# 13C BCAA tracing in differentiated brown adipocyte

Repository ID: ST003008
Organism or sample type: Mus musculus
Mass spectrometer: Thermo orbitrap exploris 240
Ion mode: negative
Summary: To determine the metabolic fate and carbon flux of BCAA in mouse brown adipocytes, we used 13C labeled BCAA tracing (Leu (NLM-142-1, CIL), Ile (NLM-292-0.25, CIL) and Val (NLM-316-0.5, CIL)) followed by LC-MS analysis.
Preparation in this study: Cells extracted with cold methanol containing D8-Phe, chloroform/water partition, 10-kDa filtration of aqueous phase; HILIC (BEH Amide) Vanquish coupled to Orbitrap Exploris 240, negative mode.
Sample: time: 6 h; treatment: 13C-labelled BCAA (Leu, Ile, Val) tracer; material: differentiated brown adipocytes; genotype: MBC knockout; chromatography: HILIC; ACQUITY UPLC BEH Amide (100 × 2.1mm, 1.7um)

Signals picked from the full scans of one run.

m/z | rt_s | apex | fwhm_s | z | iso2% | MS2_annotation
155.002 | 104 | 1.7e6 | 5 | - | - |
166.051 | 110 | 2.9e6 | 12 | 1 | 1 | Pyridoxal, C8H9NO3 [M-H]-
146.966 | 112 | 3.4e6 | 4 | - | - |
141.017 | 115 | 3.3e6 | 11 | 1 | - |
151.061 | 116 | 1.3e6 | 3 | - | - |
89.024 | 116 | 1.9e6 | 18 | - | - | C3H5O3-
155.002 | 116 | 1.9e6 | 12 | - | - |
87.009 | 116 | 1.5e6 | 17 | - | - | C3H3O3-
111.020 | 116 | 1.4e6 | 9 | - | - |
131.035 | 116 | 1.3e6 | 13 | - | - |
213.017 | 118 | 1.9e6 | 8 | 1 | - |
113.025 | 118 | 1.4e6 | 3 | - | - |
277.060 | 118 | 1.1e6 | 6 | 1 | 31 |
193.072 | 119 | 1.5e6 | 8 | 1 | - | C7H13O6-
243.064 | 119 | 9.7e5 | 6 | 1 | 36 |
122.976 | 120 | 3.9e6 | 14 | - | - | C2H3O4S-
166.051 | 120 | 3.0e6 | 9 | - | - | Pyridoxal, C8H9NO3 [M-H]-
232.925 | 120 | 2.5e6 | 18 | - | - |
135.076 | 120 | 1.3e6 | 15 | - | - |
267.109 | 120 | 1.3e6 | 9 | 1 | - | C10H19O8-
135.045 | 120 | 1.1e6 | 4 | - | - |
172.958 | 121 | 8.1e6 | 15 | - | - |
241.083 | 121 | 3.3e6 | 6 | 1 | - | C10H13N2O5-
356.103 | 121 | 2.3e6 | 8 | 1 | 4 |
210.974 | 121 | 2.1e6 | 15 | 1 | 6 |
301.104 | 121 | 2.1e6 | 7 | 1 | - | C12H17N2O7-
254.961 | 121 | 1.8e6 | 15 | - | - |
157.087 | 121 | 1.6e6 | 9 | 1 | - | C8H13O3-
154.947 | 121 | 1.3e6 | 15 | - | - |
232.979 | 121 | 1.3e6 | 15 | - | - |
314.928 | 121 | 1.2e6 | 15 | - | - |
193.054 | 121 | 1.1e6 | 3 | - | - | C7H13O4S-
191.073 | 122 | 1.4e7 | 10 | - | - |
91.040 | 122 | 4.6e6 | 4 | - | - | C3H7O3-
190.077 | 122 | 3.6e6 | 10 | 1 | - |
113.024 | 122 | 2.6e6 | 12 | - | - |
131.035 | 122 | 2.6e6 | 14 | 1 | - |
255.233 | 122 | 2.6e6 | 18 | 1 | - |
188.952 | 122 | 2.4e6 | 5 | - | - |
177.040 | 122 | 1.7e6 | 19 | 1 | - |
149.046 | 122 | 1.3e6 | 7 | - | - |
116.929 | 122 | 9.7e5 | 48 | - | - |
111.020 | 122 | 4.8e6 | 15 | - | - |
155.002 | 122 | 2.6e6 | 22 | 1 | - |
283.264 | 122 | 1.6e6 | 16 | 1 | - |
71.014 | 122 | 1.2e6 | 17 | - | - |
211.028 | 122 | 1.1e6 | 11 | 1 | 4 |
89.024 | 123 | 5.1e6 | 7 | - | - |
151.061 | 124 | 5.2e7 | 11 | 1 | - |
148.062 | 124 | 1.2e6 | 13 | 1 | - |
127.017 | 124 | 1.0e6 | 19 | - | - |
132.996 | 125 | 1.8e6 | 11 | - | - | C4H5O3S-
91.040 | 126 | 5.4e6 | 6 | 1 | - | C3H7O3-
225.044 | 127 | 4.7e6 | 9 | 1 | 3 | C7H13O6S-
193.054 | 127 | 1.6e6 | 9 | 1 | 7 | C7H13O4S-
89.024 | 128 | 5.6e6 | 5 | 1 | - |
75.009 | 128 | 1.4e6 | 12 | - | - |
121.030 | 128 | 3.8e6 | 9 | - | - |
112.986 | 128 | 1.6e6 | 57 | 1 | - |
179.035 | 129 | 3.0e6 | 22 | - | - |
113.025 | 130 | 2.4e6 | 7 | 1 | - |
87.009 | 130 | 2.3e6 | 21 | - | - | C3H3O3-
149.046 | 130 | 1.2e6 | 20 | - | - |
89.024 | 132 | 5.1e6 | 14 | - | - |
122.976 | 133 | 2.8e6 | 15 | - | - | C2H3O4S-
213.017 | 133 | 1.8e6 | 14 | 1 | 37 |
170.997 | 134 | 6.9e7 | 3 | - | - | C3H7O6S-
141.017 | 134 | 3.1e6 | 4 | - | - |
172.993 | 135 | 3.4e6 | 7 | 1 | - |
173.001 | 135 | 9.8e5 | 7 | - | - |
203.082 | 136 | 1.1e7 | 24 | - | - |
172.000 | 136 | 2.4e6 | 7 | - | - |
121.030 | 137 | 5.8e6 | 3 | - | - |
255.975 | 137 | 1.1e6 | 8 | - | - |
141.017 | 139 | 3.1e6 | 8 | - | - |
227.067 | 139 | 1.8e6 | 14 | 1 | - |
290.063 | 140 | 1.0e6 | 11 | 1 | - |
146.966 | 141 | 1.9e6 | 3 | - | - |
183.044 | 141 | 1.1e6 | 3 | - | - |
263.044 | 141 | 1.0e6 | 13 | - | - | C9H12ClN2O5-
121.030 | 143 | 6.4e6 | 4 | 1 | - |
179.035 | 143 | 2.9e6 | 6 | - | - |
121.030 | 144 | 6.5e6 | 12 | 1 | - |
87.009 | 146 | 2.5e6 | 7 | - | - |
137.987 | 147 | 1.6e6 | 7 | - | - |
141.017 | 148 | 3.2e6 | 7 | - | - |
146.966 | 148 | 2.2e6 | 7 | - | - |
155.002 | 148 | 1.9e6 | 9 | - | - |
121.030 | 148 | 6.5e6 | 5 | - | - |
183.044 | 148 | 5.9e6 | 6 | 1 | 4 |
87.009 | 149 | 1.1e7 | 3 | - | - |
87.009 | 150 | 1.8e7 | 3 | - | - |
179.035 | 150 | 2.0e6 | 10 | - | - |
87.009 | 151 | 3.1e7 | 3 | 1 | - |
87.009 | 153 | 1.1e8 | 3 | 1 | - |
112.988 | 153 | 1.1e6 | 15 | 1 | - |
169.012 | 154 | 1.5e6 | 7 | - | - |
87.009 | 155 | 2.4e8 | 4 | - | - | C3H3O3-
137.987 | 157 | 3.1e6 | 20 | - | - |
146.966 | 157 | 2.9e6 | 10 | - | - |
